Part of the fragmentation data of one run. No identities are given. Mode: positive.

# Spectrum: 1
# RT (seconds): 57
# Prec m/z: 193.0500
84.0571, 646
87.0264, 59
97.0285, 176
143.0163, 61
147.0475, 999
161.0269, 145
193.0529, 125

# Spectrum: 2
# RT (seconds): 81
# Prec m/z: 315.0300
151.0503, 108
151.0617, 42
227.0165, 764
273.0216, 160
297.1107, 37
315.0318, 999

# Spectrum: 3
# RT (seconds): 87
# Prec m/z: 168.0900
103.0543, 40
120.0809, 999
121.0843, 243
122.0877, 788
133.0552, 41
153.0786, 58
168.0915, 44

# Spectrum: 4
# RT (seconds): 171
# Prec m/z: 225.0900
133.0761, 83
179.0822, 106
207.0768, 999
225.0888, 131

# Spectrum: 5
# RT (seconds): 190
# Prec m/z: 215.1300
169.0762, 999

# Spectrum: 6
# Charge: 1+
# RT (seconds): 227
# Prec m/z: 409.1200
285.0867, 285
289.0815, 252
303.0973, 183
307.0920, 108
313.0814, 362
315.0970, 234
331.0922, 999
333.1078, 120
341.0771, 78
349.1033, 629
359.0874, 180
377.0978, 157
391.1110, 174
409.1177, 212

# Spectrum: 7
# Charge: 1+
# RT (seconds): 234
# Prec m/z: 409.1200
285.0866, 262
289.0818, 200
297.0866, 87
303.0963, 126
307.0922, 116
313.0813, 335
315.0968, 288
331.0923, 999
333.1083, 145
349.1032, 630
359.0874, 144
377.0972, 171
391.1104, 204
409.1174, 267

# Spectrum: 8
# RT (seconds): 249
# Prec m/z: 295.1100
111.0054, 78
161.0958, 54
189.0904, 74
191.0680, 260
203.1068, 41
207.0995, 480
231.1012, 57
249.1097, 999
277.1058, 157

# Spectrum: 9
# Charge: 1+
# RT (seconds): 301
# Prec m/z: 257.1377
101.0598, 103
109.0649, 38
111.0441, 92
111.0805, 115
113.0598, 143
147.1169, 42
151.1119, 65
175.1119, 71
193.1225, 154
211.1330, 50
221.1176, 80
225.1021, 45
239.1279, 61
257.1360, 999

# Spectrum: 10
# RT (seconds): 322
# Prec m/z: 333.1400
217.0590, 85
227.1186, 612
245.1290, 131
254.1052, 113
255.1132, 339
259.1092, 107
269.1285, 305
272.1153, 568
273.1235, 192
287.1389, 999
291.1345, 94
305.1491, 79
315.1325, 479
333.1397, 456

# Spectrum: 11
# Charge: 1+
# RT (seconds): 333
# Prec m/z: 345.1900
84.0810, 122
130.0866, 18
185.0271, 16
261.1097, 55
264.2326, 30
273.1674, 372
327.2640, 50
345.1896, 999

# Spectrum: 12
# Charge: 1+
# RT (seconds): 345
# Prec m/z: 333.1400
226.0735, 68
227.1190, 81
228.0853, 76
229.0973, 97
240.0890, 138
241.0975, 335
255.1132, 318
256.0968, 71
259.1080, 106
273.1232, 690
283.1075, 560
301.1179, 999
315.1299, 86
333.1383, 295

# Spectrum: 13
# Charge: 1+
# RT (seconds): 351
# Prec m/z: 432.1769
94.0651, 218
122.0601, 999
160.0760, 764
189.1027, 520
208.0971, 301
249.1236, 240
338.1503, 498
355.1526, 483
356.1608, 445
370.1776, 238
372.1554, 239
382.1395, 251
400.1507, 996
432.1810, 752

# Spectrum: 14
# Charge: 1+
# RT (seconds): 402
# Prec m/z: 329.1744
81.0701, 50
123.0439, 49
149.0600, 142
159.1170, 206
177.0547, 90
203.1067, 128
213.0907, 66
227.1070, 69
231.1018, 59
243.1014, 76
269.1535, 542
273.1120, 371
311.1633, 156
329.1726, 999

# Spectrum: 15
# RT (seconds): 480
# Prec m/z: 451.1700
83.0494, 308
117.0101, 263
147.0207, 103
165.0314, 475
175.0157, 588
275.0679, 231
313.1191, 123
321.0290, 132
331.1307, 999
339.0401, 155
377.0922, 496
387.1920, 119
395.1027, 855
433.1536, 111

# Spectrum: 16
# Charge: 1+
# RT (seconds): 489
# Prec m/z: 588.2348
104.1073, 73
184.0735, 189
241.1344, 64
242.1412, 85
243.1492, 462
268.0605, 130
269.1285, 999
310.0704, 69
570.2221, 116

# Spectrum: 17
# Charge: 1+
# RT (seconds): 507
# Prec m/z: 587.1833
143.0021, 65
161.0124, 77
201.0071, 84
243.1494, 60
264.9692, 147
269.1284, 328
282.9791, 312
287.1314, 381
300.9898, 167
305.1430, 59
327.0970, 102
357.0160, 60
375.0262, 51
587.1825, 999

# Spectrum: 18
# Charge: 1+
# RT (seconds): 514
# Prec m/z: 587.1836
143.0018, 72
144.9810, 45
161.0124, 96
162.9917, 49
182.9967, 70
201.0073, 107
246.9584, 50
264.9690, 164
282.9795, 317
287.1317, 436
300.9898, 140
305.1421, 71
361.1691, 60
587.1844, 999

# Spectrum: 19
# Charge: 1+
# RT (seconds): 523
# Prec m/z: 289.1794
85.0285, 329
107.0855, 267
109.0649, 377
121.1012, 400
125.0598, 265
133.1011, 298
135.0804, 317
145.1012, 286
151.0754, 813
171.1167, 267
187.1119, 269
211.1481, 267
229.1588, 333
271.1688, 999

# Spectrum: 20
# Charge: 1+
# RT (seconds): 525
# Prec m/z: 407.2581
81.0701, 121
93.0699, 130
95.0492, 197
105.0700, 165
107.0856, 128
119.0857, 153
143.0856, 118
145.1012, 225
151.0756, 125
159.1171, 143
165.0912, 131
171.1170, 152
199.1119, 119
407.2631, 999

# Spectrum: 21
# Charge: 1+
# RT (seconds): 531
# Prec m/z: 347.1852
109.1013, 903
137.0598, 180
137.0962, 525
151.0756, 262
179.0703, 319
191.1068, 545
209.1328, 441
226.1355, 192
227.1434, 633
229.1226, 353
245.1539, 258
269.1536, 999
287.1639, 694
347.1834, 652

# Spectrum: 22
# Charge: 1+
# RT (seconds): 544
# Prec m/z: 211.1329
81.0336, 156
81.0701, 117
85.0286, 757
93.0698, 100
95.0856, 191
107.0855, 129
109.1012, 200
125.0963, 100
133.1011, 126
151.1121, 93
155.0695, 100
167.0933, 145
169.1225, 999
211.1314, 747

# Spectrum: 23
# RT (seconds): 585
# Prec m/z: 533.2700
160.9976, 999
311.2575, 167
471.2485, 398

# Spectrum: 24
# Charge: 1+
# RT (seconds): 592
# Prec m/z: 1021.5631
95.0856, 49
104.1070, 46
121.1009, 45
139.0156, 245
201.0350, 45
213.0527, 49
311.2577, 999
431.2561, 226
471.2492, 127
511.2859, 261

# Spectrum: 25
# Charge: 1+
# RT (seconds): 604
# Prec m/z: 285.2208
95.0855, 115
131.0855, 143
145.1012, 146
159.1169, 127
171.1169, 106
173.1325, 109
183.1169, 110
185.1325, 125
187.1481, 117
197.1325, 97
201.1638, 260
211.1482, 109
267.2105, 599
285.2192, 999

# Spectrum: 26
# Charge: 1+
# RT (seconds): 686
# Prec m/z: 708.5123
327.0772, 116
383.1416, 321
439.2035, 580
495.2667, 999
551.3297, 453
607.3920, 669
663.4536, 412

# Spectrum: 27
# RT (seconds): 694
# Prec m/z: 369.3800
324.3263, 999
369.3841, 585

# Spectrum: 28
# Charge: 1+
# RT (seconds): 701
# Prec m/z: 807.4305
198.9649, 11
270.9857, 118
273.1800, 41
286.9810, 12
288.9976, 12
297.1799, 21
329.0277, 150
555.2214, 244
579.2219, 232
739.5021, 43
807.4308, 999

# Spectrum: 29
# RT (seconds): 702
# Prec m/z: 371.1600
109.8423, 13
325.3305, 58
326.3328, 258
371.1629, 999

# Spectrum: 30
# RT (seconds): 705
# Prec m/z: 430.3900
90.9767, 158
158.9642, 105
226.9517, 116
311.2941, 999
430.3900, 232

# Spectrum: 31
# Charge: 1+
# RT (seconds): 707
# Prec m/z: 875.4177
270.9864, 121
329.0272, 145
555.2225, 230
579.2199, 270
807.4319, 999

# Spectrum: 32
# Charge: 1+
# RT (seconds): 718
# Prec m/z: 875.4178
270.9867, 43
329.0269, 134
555.2212, 146
579.2199, 163
807.4311, 999

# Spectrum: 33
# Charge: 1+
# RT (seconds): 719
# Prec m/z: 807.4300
270.9864, 91
273.1794, 32
286.9815, 13
288.9982, 32
297.1797, 33
329.0279, 177
555.2216, 251
579.2220, 289
579.3080, 15
807.4303, 999

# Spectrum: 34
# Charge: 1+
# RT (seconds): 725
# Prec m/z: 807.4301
270.9861, 100
273.1801, 19
288.9968, 13
297.1803, 57
307.7785, 12
314.1876, 12
329.0284, 127
457.0646, 14
500.8037, 15
555.2222, 223
579.2222, 252
807.4305, 999

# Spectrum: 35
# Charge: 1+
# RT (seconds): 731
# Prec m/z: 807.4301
84.9693, 18
166.8961, 21
230.1979, 19
243.0093, 20
247.0031, 21
270.9858, 92
297.1811, 18
329.0280, 127
411.1768, 27
555.2263, 166
579.2235, 255
739.0846, 21
807.4294, 999

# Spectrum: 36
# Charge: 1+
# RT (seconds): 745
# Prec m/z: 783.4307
198.9657, 22
270.9860, 104
273.1802, 52
288.9974, 22
329.0279, 163
555.2219, 514
783.4315, 999

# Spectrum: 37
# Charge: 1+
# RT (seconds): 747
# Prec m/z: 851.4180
270.9853, 104
329.0285, 119
555.2224, 423
783.4317, 999

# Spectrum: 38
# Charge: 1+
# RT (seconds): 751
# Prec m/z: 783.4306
270.9862, 98
273.1803, 57
288.9968, 25
329.0280, 149
555.2222, 466
783.4318, 999

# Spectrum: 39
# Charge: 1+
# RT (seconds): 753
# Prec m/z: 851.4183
270.9859, 85
273.1802, 61
329.0277, 113
555.2214, 391
783.4313, 999

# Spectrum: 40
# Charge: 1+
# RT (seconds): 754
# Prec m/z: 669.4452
120.0035, 102
167.0686, 29
284.1965, 101
285.1801, 108
367.2386, 25
399.2243, 311
413.2153, 30
493.3508, 92
524.4013, 34
637.7504, 25
639.4327, 591
669.4497, 999

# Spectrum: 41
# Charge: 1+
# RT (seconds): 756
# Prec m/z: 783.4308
270.9860, 122
273.1801, 71
288.9963, 28
329.0279, 182
555.2219, 589
783.4315, 999

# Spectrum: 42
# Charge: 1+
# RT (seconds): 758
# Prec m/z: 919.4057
148.9258, 97
270.9864, 92
273.1797, 76
329.0275, 112
345.0237, 96
555.2218, 405
783.4317, 999

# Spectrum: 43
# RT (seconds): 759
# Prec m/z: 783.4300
270.9857, 114
273.1799, 62
288.9969, 27
329.0277, 148
555.2216, 539
783.4302, 999

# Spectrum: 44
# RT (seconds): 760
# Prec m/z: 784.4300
198.9650, 17
270.9857, 80
271.9892, 23
273.1800, 32
274.1837, 18
286.9812, 16
288.9968, 23
329.0276, 110
330.0306, 31
555.2218, 179
556.2250, 312
784.4340, 999

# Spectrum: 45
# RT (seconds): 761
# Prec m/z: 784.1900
198.9654, 57
270.9859, 290
271.9893, 52
273.1803, 132
274.1839, 83
288.9973, 74
329.0277, 410
330.0305, 150
555.2213, 630
556.2252, 999
784.1890, 171

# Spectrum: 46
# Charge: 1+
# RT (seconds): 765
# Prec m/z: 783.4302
198.9648, 24
270.9857, 116
273.1800, 61
288.9961, 30
329.0277, 162
555.2216, 545
783.4311, 999

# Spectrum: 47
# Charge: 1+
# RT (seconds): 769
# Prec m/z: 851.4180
270.9857, 82
273.1807, 45
329.0279, 119
555.2218, 387
783.4313, 999

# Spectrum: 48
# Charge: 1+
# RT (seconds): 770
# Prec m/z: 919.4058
148.9259, 97
270.9853, 73
273.1807, 43
329.0280, 106
345.0222, 66
555.2210, 371
783.4307, 999
851.4003, 43

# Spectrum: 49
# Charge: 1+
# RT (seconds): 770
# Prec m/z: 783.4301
198.9650, 20
270.9857, 97
273.1799, 52
288.9961, 26
329.0276, 147
555.2215, 475
783.4310, 999

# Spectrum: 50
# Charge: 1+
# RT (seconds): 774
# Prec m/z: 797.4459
77.1100, 15
118.8410, 15
139.0162, 15
152.9028, 14
232.0231, 13
270.9858, 57
273.1797, 17
287.1967, 19
288.9965, 14
324.7004, 15
329.0297, 113
555.2198, 238
569.2370, 244
797.4456, 999

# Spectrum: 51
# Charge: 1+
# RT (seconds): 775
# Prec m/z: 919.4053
148.9254, 117
270.9853, 71
273.1801, 54
329.0276, 72
345.0229, 76
555.2220, 364
783.4312, 999
851.4008, 51

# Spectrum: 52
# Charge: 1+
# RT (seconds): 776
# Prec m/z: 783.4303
270.9856, 90
273.1799, 49
288.9962, 22
329.0275, 131
555.2214, 459
783.4308, 999

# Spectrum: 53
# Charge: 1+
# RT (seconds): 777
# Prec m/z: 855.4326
325.2130, 43
345.2037, 104
399.2495, 175
629.4183, 999

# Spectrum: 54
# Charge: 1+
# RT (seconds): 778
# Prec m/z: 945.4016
270.9866, 82
329.0279, 149
347.1963, 70
575.1892, 304
629.2371, 158
877.4150, 999

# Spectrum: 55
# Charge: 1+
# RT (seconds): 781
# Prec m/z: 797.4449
124.0782, 17
135.0284, 18
270.9849, 121
273.1814, 22
287.1952, 24
288.9963, 25
328.9953, 20
329.0282, 153
555.2202, 249
569.2368, 263
797.4459, 999

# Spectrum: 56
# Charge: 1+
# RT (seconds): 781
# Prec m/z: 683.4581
120.0033, 139
284.1956, 109
285.1802, 160
298.2115, 39
381.2519, 32
395.2273, 35
413.2391, 603
653.4482, 739
683.4597, 999

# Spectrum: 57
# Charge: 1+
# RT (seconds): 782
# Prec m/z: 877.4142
182.9700, 24
198.9648, 44
228.9751, 25
270.9859, 204
286.9800, 38
288.9965, 42
293.1487, 69
329.0277, 353
347.1959, 72
575.1906, 500
629.2374, 265
877.4158, 999

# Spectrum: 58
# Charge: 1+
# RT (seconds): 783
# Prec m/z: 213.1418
113.0165, 16
129.0480, 205
131.0270, 48
145.0429, 290
147.0220, 28
179.0999, 66
195.1313, 205
197.1106, 100
213.1420, 999

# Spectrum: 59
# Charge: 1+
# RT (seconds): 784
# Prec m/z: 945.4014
226.9517, 64
270.9861, 122
293.1488, 41
329.0280, 177
347.1966, 62
575.1902, 291
629.2376, 137
809.4448, 85
877.4162, 999

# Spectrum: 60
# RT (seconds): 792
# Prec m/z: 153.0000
88.0044, 109
88.9525, 255
89.0021, 615
97.0097, 60
98.0073, 360
100.0145, 110
101.0111, 67
106.9631, 85
111.9684, 999
112.0180, 124
117.9596, 205
129.9790, 565
135.9703, 112
140.9756, 69

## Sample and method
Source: Pseudo-nitzschia hasleana
Mass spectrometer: Q-Exactive
Material: culture dissolved organic matter
Extract: unfiltered
Study: Pseudonitzschia Metabolomes
MassIVE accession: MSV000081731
